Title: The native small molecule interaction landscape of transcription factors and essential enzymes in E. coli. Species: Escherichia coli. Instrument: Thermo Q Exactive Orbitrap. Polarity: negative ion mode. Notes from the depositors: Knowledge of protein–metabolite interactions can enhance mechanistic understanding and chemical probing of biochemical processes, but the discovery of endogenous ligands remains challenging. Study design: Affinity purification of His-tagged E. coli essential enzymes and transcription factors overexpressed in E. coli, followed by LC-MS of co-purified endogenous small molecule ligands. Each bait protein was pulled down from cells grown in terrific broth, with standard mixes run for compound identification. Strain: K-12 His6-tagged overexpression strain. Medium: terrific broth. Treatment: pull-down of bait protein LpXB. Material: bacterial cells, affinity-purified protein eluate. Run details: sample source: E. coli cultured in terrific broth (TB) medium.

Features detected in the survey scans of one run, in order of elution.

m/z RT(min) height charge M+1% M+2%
389.076 8.03 7.5e4 - - -
481.426 8.07 8.9e4 - - -
232.924 8.07 6.8e4 - - -
283.058 8.07 4.0e4 - - -
264.160 8.09 5.0e4 - - -
125.899 8.11 1.0e5 - - -
165.018 8.13 1.2e5 - - -
551.467 8.13 6.9e4 - - -
123.080 8.13 4.9e4 - - -
172.141 8.13 4.2e4 - - -
196.884 8.15 5.1e4 - - -
169.016 8.15 5.0e4 - - -
170.045 8.15 4.7e4 - - -
408.206 8.15 4.6e4 - - -
201.039 8.15 4.4e4 - - -
189.076 8.17 5.8e4 - - -
144.054 8.17 5.2e4 - - -
138.018 8.17 5.1e4 - - -
136.039 8.17 5.0e4 - - -
397.186 8.17 4.0e4 - - -
220.146 8.19 9.6e4 - - -
174.076 8.19 5.5e4 - - -
202.071 8.19 5.2e4 - - -
275.204 8.21 7.1e4 - - -
305.124 8.21 5.2e4 - - -
373.045 8.23 9.9e4 - - -
399.202 8.23 4.7e4 - - -
173.117 8.23 4.6e4 - - -
421.281 8.24 1.2e5 - - -
348.275 8.24 5.1e4 - - -
125.899 8.26 8.9e4 - - -
193.086 8.26 4.7e4 - - -
216.095 8.28 7.1e4 - - -
415.197 8.28 6.8e4 - - -
431.228 8.28 6.5e4 - - -
138.055 8.28 5.9e4 - - -
417.213 8.28 5.7e4 - - -
171.084 8.28 5.5e4 - - -
417.286 8.28 4.9e4 - - -
358.277 8.30 5.3e4 - - -
